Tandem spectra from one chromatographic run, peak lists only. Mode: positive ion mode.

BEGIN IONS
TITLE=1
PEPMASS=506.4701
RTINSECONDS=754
222.2135 2
236.2263 5
238.2402 12
239.2439 5
250.2412 100
251.2439 16
252.2193 5
256.2516 3
264.2564 10
265.2602 2
268.2499 29
269.2568 4
476.4563 2
END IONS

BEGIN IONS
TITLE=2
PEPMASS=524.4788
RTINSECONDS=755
236.2242 3
238.2412 12
239.2441 2
250.2413 100
251.2442 17
264.2552 6
268.2509 14
269.2533 3
END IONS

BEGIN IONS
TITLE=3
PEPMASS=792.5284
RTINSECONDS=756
124.9957 3
184.0665 100
185.0695 9
267.2571 2
341.2924 3
354.2680 3
605.5266 3
606.5303 3
651.5119 31
652.5139 15
653.5181 4
789.5912 2
END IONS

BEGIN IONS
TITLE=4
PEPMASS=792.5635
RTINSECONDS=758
95.0867 2
131.0867 3
133.1025 2
146.9844 3
184.0751 100
185.0789 9
186.0798 4
267.2697 3
341.3074 4
354.2788 2
605.5517 4
606.5605 2
651.5412 56
652.5433 26
653.5466 6
789.6293 2
END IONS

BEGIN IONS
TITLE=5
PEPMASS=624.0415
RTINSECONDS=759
393.9740 4
415.9761 2
455.9902 3
475.9984 3
477.9925 6
540.0114 13
558.0197 5
622.0360 100
624.0392 3
END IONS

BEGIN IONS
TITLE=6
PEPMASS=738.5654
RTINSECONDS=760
107.0873 8
119.0882 8
133.1031 12
158.1077 7
159.1213 13
171.1246 6
184.0791 38
187.1528 10
189.1672 7
203.1843 24
215.1832 8
264.2807 6
269.2311 11
280.3065 21
293.2933 7
294.2917 7
299.3301 8
361.2839 100
361.3276 7
362.2853 30
378.2871 23
379.2906 17
380.2871 8
452.3232 8
484.2959 7
597.5420 9
599.5112 9
601.5360 13
END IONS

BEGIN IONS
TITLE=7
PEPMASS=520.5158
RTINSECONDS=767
252.2702 13
256.2674 2
264.2708 100
265.2744 17
266.2761 3
282.2816 17
283.2854 3
END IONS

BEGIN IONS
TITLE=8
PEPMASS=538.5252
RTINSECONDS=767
252.2711 12
253.2744 2
264.2725 100
265.2748 19
282.2820 16
283.2851 3
520.5140 3
END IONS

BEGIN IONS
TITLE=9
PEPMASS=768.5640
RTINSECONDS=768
91.0551 3
105.0704 3
109.1020 3
119.0861 4
121.1002 2
123.1181 2
124.9993 4
131.0862 2
133.1024 3
137.1320 2
145.1011 2
184.0751 100
185.0780 7
203.1819 10
267.2674 4
269.2283 3
330.2826 6
341.3080 42
342.3107 11
361.2777 3
395.3161 4
396.3158 2
627.5420 91
627.6197 3
628.5441 39
629.5479 10
END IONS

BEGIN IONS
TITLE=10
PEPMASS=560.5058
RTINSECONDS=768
118.0802 3
140.1192 3
141.0832 3
151.1592 4
171.0721 3
181.0917 3
186.8260 3
190.0485 2
192.1892 2
236.1227 2
262.2551 3
268.2637 2
285.3095 3
307.2687 2
310.3567 3
379.3691 3
417.1064 3
458.1980 2
460.9628 2
503.4054 3
510.9394 3
528.8735 2
531.3862 2
540.3959 2
543.4963 2
558.4407 3
558.5026 4
560.5083 100
END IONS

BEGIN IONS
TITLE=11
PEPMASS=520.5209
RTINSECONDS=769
252.2716 11
256.2681 2
264.2732 100
265.2755 18
266.2769 2
282.2831 15
283.2867 3
END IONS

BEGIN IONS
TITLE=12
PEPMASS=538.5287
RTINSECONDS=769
236.2408 3
252.2728 20
253.2756 3
256.2664 3
264.2749 100
264.8048 3
265.2765 33
266.2795 2
282.2838 29
283.2867 5
520.5181 4
END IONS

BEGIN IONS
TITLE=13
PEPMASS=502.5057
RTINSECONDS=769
135.1206 7
139.8942 5
175.9562 4
177.0152 4
181.0686 6
185.1354 11
191.1720 8
195.1030 8
236.2417 17
237.1300 9
256.2664 12
264.2733 100
265.2755 31
266.2796 7
284.1740 11
300.2171 4
328.1579 6
361.2753 9
403.2522 8
434.0023 6
455.4211 8
499.3889 9
500.3711 5
502.5077 6
END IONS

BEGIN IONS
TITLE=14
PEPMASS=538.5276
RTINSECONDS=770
236.2401 6
252.2721 21
253.2750 3
256.2665 3
264.2744 100
264.8042 3
265.2758 38
266.2787 3
282.2831 32
283.2860 5
520.5159 5
END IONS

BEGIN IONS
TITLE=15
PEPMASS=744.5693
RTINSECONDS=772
95.0907 4
107.0876 5
109.1038 9
112.1256 4
121.1042 6
123.1218 4
149.1353 5
163.1574 3
164.0091 3
165.1685 4
184.0766 87
185.0807 4
198.0946 4
265.2567 7
268.2764 3
295.3069 3
308.3029 6
309.3069 7
339.2935 6
502.3367 4
601.5269 6
601.5544 4
603.5457 100
604.5526 45
604.6548 3
605.5604 20
606.5677 8
741.5165 3
END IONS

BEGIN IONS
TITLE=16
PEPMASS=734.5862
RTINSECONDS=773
72.0201 3
109.1026 4
119.0902 6
121.1026 4
129.0585 3
131.0898 4
141.0612 3
157.1056 3
173.0242 4
184.0768 100
185.0013 3
185.0808 11
186.1060 3
203.1880 3
218.0453 3
280.2918 3
301.6913 4
314.2241 3
340.3042 2
361.2827 15
370.2643 2
380.2565 3
505.4289 2
589.5906 2
591.5699 3
595.5229 5
731.5774 3
734.5845 12
END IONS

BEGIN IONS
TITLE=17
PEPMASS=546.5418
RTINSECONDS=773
95.0886 6
119.0914 6
121.1064 6
149.1397 6
175.0688 5
179.0894 5
184.0742 6
208.9396 6
250.2590 11
251.2589 7
254.2523 5
262.2605 100
263.2616 40
263.7499 5
264.2754 26
265.2772 17
266.2805 5
276.2789 6
280.2744 22
281.2769 10
282.2829 10
283.2900 10
326.2233 11
349.9828 6
367.8163 7
405.3408 6
443.2259 6
507.3708 5
END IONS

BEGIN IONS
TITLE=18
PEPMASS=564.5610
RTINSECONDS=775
234.2328 2
236.2500 4
250.2647 13
251.2672 2
252.2784 10
253.2836 2
262.2653 100
263.2675 20
264.2808 69
265.2841 14
280.2760 19
281.2787 5
282.2911 11
283.2955 2
528.5414 4
529.5431 2
546.5501 6
547.5514 2
END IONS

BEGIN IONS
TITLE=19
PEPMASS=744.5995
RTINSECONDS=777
95.0906 5
97.1077 3
107.0939 4
109.1074 4
121.1099 4
123.1247 3
125.0087 4
125.1043 3
135.1261 4
147.1227 3
149.1397 2
163.1569 2
175.1558 2
184.0844 23
185.0891 4
263.2505 5
265.2699 5
268.2906 2
306.2993 11
309.3163 2
337.2957 3
339.3175 5
340.3162 3
341.3246 3
603.5711 100
604.5762 42
605.5803 9
742.6129 3
END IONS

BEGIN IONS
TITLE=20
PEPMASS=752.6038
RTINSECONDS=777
91.0587 8
107.0941 18
133.1094 10
147.1259 12
160.1237 8
163.1648 8
171.1278 9
184.0850 15
189.1390 9
202.1832 10
212.7823 9
238.2320 8
266.2998 17
279.2840 15
280.2896 9
289.2528 8
358.3292 8
359.3450 8
361.2954 14
364.2872 11
365.2924 11
388.3111 8
389.2596 8
389.3301 100
390.2938 12
390.3339 35
611.5729 8
612.5823 8
END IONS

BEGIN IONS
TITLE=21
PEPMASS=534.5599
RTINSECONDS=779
71.0415 6
95.0925 7
121.1281 7
129.0914 8
137.1423 7
178.0650 7
236.2538 10
238.2677 7
252.2826 27
262.2652 16
264.2864 73
265.2722 7
266.3008 11
278.3029 100
279.3052 18
280.2816 72
281.2841 19
282.2969 20
296.3166 29
297.3144 6
298.2948 7
337.2753 8
476.5507 7
490.5358 7
518.5283 9
526.3141 6
531.4254 8
534.5652 9
END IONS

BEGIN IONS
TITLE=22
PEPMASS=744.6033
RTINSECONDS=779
93.0774 2
95.0916 3
109.1084 3
121.1117 4
123.1248 3
133.1096 3
137.1400 3
149.1459 3
151.1578 3
153.1375 3
161.1433 2
165.1760 3
184.0847 18
185.0872 3
247.2565 3
263.2545 4
266.2690 3
306.2984 6
308.3134 7
310.3330 3
338.2980 3
341.3247 5
601.5616 3
603.5737 100
603.6844 2
604.5767 45
604.6954 3
605.5858 8
END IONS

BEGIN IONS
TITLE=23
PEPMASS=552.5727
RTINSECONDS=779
256.2812 3
264.2846 7
266.3012 13
267.3052 4
278.3026 100
279.3052 26
280.3112 3
282.2991 2
296.3131 17
297.3182 5
534.5591 5
END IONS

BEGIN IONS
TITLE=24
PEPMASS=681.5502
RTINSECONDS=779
109.1075 4
121.1106 5
124.8447 5
134.1080 5
150.1429 4
184.0833 4
187.1218 4
257.2462 4
260.2584 4
261.8353 4
277.2376 4
283.2975 3
288.3216 4
303.1047 4
337.2826 3
341.2312 51
341.3279 20
342.2322 11
342.3357 3
397.2612 15
397.3228 4
398.2692 9
399.2548 4
399.2829 5
426.2898 4
663.5766 4
678.5207 6
681.5507 100
END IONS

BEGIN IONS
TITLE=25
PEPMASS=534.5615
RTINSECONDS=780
97.1051 4
109.0704 4
109.1078 4
110.1047 4
123.1275 4
136.1209 4
182.8237 4
225.2380 4
250.2687 4
252.2846 11
256.2803 8
262.2680 4
264.2849 37
266.3029 28
267.3040 4
270.2910 4
278.3029 100
279.1581 4
279.3067 22
280.2808 23
281.2785 5
283.2883 4
283.3117 4
296.3167 11
297.3192 6
298.2901 7
391.3671 4
396.4407 4
END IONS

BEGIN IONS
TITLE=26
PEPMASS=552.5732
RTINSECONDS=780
250.2705 3
264.2858 16
265.2899 3
266.3016 14
267.3028 4
278.3033 100
279.3063 23
280.3109 3
282.2978 3
296.3146 16
297.3180 3
534.5622 6
END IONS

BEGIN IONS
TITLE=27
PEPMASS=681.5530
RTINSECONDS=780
93.0734 5
105.0761 5
116.0610 6
133.1341 6
137.0525 6
137.0781 5
149.1337 6
184.0850 7
215.1156 6
272.0072 6
295.3312 6
297.2096 6
340.1810 7
341.1864 9
341.2321 33
341.3371 7
342.2368 16
351.2802 5
375.2712 5
397.2632 23
398.2635 6
399.2757 8
399.3392 6
492.1345 6
664.6337 8
678.4985 6
679.5002 6
681.5532 100
END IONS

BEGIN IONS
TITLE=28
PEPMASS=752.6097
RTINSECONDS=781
95.0924 12
100.0815 12
121.1103 16
131.0946 11
137.1084 10
150.1408 9
157.1106 9
165.1440 11
171.1257 11
175.1579 11
201.1711 9
217.2111 9
266.2994 25
279.2826 9
297.2782 10
307.3111 11
323.2174 9
358.3390 15
361.2919 9
363.3187 12
364.2860 19
364.3253 15
389.3310 100
390.3328 36
391.3392 23
438.3187 15
611.5815 19
612.5903 9
END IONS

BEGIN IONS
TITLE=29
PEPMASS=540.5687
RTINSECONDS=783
98.0231 7
148.9582 6
168.1913 9
212.2487 6
220.1783 6
224.2557 6
252.2855 21
253.2882 8
255.3100 7
256.2774 13
264.2855 100
264.3317 8
265.2870 37
266.3018 12
267.2932 11
268.3205 9
282.2967 18
284.3095 39
285.3116 9
323.2526 6
490.5301 12
502.5297 16
504.5383 6
520.5406 9
522.5504 18
523.5513 7
537.4880 6
538.5699 10
END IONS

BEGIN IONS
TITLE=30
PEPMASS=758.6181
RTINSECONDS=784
121.1165 11
125.0085 6
146.9925 10
147.9893 7
157.1940 6
184.0836 100
185.0858 12
193.1673 7
227.1075 11
266.2980 7
366.0032 6
367.3545 6
389.3295 7
392.2728 7
406.1095 7
420.2511 7
420.3489 8
496.3817 9
551.5426 6
573.5156 12
574.5120 7
577.5497 6
697.5325 13
698.5175 7
699.5121 5
747.6131 8
756.4933 7
758.6143 13
END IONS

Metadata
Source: Homo sapiens
Instrument: maXis
Study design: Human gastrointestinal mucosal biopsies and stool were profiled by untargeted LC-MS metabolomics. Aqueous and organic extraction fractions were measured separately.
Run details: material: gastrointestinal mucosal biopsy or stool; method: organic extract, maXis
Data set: Human dataset
